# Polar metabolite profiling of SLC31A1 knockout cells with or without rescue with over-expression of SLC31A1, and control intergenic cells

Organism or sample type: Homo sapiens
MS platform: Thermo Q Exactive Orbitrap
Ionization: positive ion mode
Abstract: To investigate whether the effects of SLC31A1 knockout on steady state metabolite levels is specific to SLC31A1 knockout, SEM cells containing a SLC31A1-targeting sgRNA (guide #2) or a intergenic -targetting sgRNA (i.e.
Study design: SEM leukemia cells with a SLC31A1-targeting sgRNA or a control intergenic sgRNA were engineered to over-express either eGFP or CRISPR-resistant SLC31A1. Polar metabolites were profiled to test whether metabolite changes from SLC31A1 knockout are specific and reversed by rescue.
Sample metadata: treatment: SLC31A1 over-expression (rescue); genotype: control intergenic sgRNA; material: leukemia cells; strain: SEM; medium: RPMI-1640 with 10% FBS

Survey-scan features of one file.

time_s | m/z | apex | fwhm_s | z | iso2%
41 | 124.050 | 2.3e6 | 6 | - | -
41 | 185.103 | 2.3e6 | 6 | - | -
41 | 213.098 | 2.3e6 | 6 | - | -
41 | 171.087 | 2.3e6 | 6 | - | -
41 | 141.066 | 2.2e6 | 6 | - | -
41 | 75.055 | 2.2e6 | 6 | - | -
41 | 89.071 | 2.1e6 | 6 | - | -
41 | 202.109 | 2.1e6 | 6 | - | -
41 | 183.124 | 2.1e6 | 6 | - | -
41 | 205.108 | 2.1e6 | 6 | - | -
41 | 87.055 | 2.1e6 | 6 | - | -
41 | 172.108 | 2.1e6 | 6 | - | -
41 | 176.093 | 2.1e6 | 6 | - | -
41 | 129.102 | 2.1e6 | 6 | - | -
41 | 186.087 | 2.0e6 | 6 | - | -
41 | 232.119 | 2.0e6 | 6 | - | -
41 | 195.124 | 2.0e6 | 6 | - | -
41 | 146.092 | 1.9e6 | 6 | - | -
41 | 224.114 | 1.9e6 | 6 | - | -
41 | 236.114 | 1.9e6 | 6 | - | -
41 | 223.119 | 1.8e6 | 6 | - | -
41 | 218.103 | 1.8e6 | 6 | - | -
41 | 100.050 | 1.7e6 | 6 | - | -
41 | 103.050 | 1.7e6 | 6 | - | -
41 | 156.113 | 1.7e6 | 6 | - | -
41 | 180.088 | 1.7e6 | 6 | - | -
41 | 178.097 | 1.6e6 | 6 | - | -
41 | 196.108 | 1.6e6 | 6 | - | -
41 | 238.130 | 1.6e6 | 6 | - | -
41 | 86.060 | 1.6e6 | 6 | - | -
41 | 155.081 | 1.6e6 | 6 | - | -
41 | 172.071 | 1.6e6 | 6 | - | -
41 | 199.119 | 1.6e6 | 6 | - | -
41 | 169.072 | 1.5e6 | 6 | - | -
41 | 174.087 | 1.5e6 | 6 | - | -
41 | 210.098 | 1.5e6 | 6 | - | -
41 | 130.061 | 1.5e6 | 6 | - | -
41 | 250.130 | 1.5e6 | 6 | - | -
41 | 99.092 | 1.5e6 | 6 | - | -
41 | 188.093 | 1.5e6 | 6 | - | -
41 | 161.082 | 1.5e6 | 6 | - | -
41 | 212.114 | 1.5e6 | 6 | - | -
41 | 222.135 | 1.5e6 | 6 | - | -
41 | 180.113 | 1.5e6 | 6 | - | -
41 | 192.124 | 1.5e6 | 6 | - | -
41 | 182.103 | 1.5e6 | 6 | - | -
41 | 114.102 | 1.4e6 | 6 | - | -
41 | 150.066 | 1.4e6 | 6 | - | -
41 | 217.119 | 1.4e6 | 6 | - | -
41 | 227.114 | 1.4e6 | 7 | - | -
41 | 234.135 | 1.4e6 | 6 | - | -
41 | 133.061 | 1.4e6 | 10 | - | -
41 | 204.124 | 1.4e6 | 6 | - | -
41 | 109.076 | 1.4e6 | 6 | - | -
41 | 157.097 | 1.4e6 | 6 | - | -
41 | 95.060 | 1.4e6 | 6 | - | -
41 | 181.072 | 1.4e6 | 6 | - | -
41 | 222.098 | 1.4e6 | 6 | - | -
41 | 221.103 | 1.4e6 | 6 | - | -
41 | 123.055 | 1.4e6 | 6 | - | -
41 | 127.050 | 1.3e6 | 6 | - | -
41 | 198.098 | 1.3e6 | 6 | - | -
41 | 200.103 | 1.3e6 | 6 | - | -
41 | 225.098 | 1.3e6 | 6 | - | -
41 | 192.088 | 1.3e6 | 6 | - | -
41 | 113.082 | 1.3e6 | 6 | - | -
41 | 134.071 | 1.3e6 | 6 | - | -
41 | 198.087 | 1.3e6 | 6 | - | -
41 | 196.119 | 1.3e6 | 6 | - | -
41 | 177.077 | 1.3e6 | 6 | - | -
41 | 194.092 | 1.3e6 | 6 | - | -
41 | 233.114 | 1.3e6 | 6 | - | -
41 | 115.050 | 1.2e6 | 6 | - | -
41 | 108.055 | 1.2e6 | 6 | - | -
41 | 188.103 | 1.2e6 | 9 | - | -
41 | 132.076 | 1.2e6 | 6 | - | -
41 | 247.130 | 1.2e6 | 6 | - | -
41 | 199.082 | 1.2e6 | 6 | - | -
41 | 189.113 | 1.2e6 | 6 | - | -
41 | 207.088 | 1.2e6 | 6 | - | -
41 | 259.130 | 1.2e6 | 6 | - | -
41 | 201.098 | 1.1e6 | 10 | - | -
41 | 157.072 | 1.1e6 | 9 | - | -
41 | 216.124 | 1.1e6 | 6 | - | -
41 | 147.076 | 1.1e6 | 7 | - | -
41 | 154.061 | 1.1e6 | 6 | - | -
41 | 117.102 | 1.1e6 | 6 | - | -
41 | 173.103 | 1.1e6 | 10 | - | -
41 | 160.071 | 1.1e6 | 7 | - | -
41 | 159.076 | 1.1e6 | 9 | - | -
41 | 235.130 | 1.1e6 | 6 | - | -
41 | 252.109 | 1.1e6 | 6 | - | -
41 | 219.124 | 1.1e6 | 6 | - | -
41 | 240.109 | 1.1e6 | 12 | - | -
41 | 239.114 | 1.1e6 | 7 | - | -
41 | 180.077 | 1.1e6 | 6 | - | -
41 | 141.102 | 1.0e6 | 6 | - | -
41 | 139.061 | 1.0e6 | 6 | - | -
41 | 152.093 | 1.0e6 | 6 | - | -
41 | 263.125 | 1.0e6 | 9 | - | -
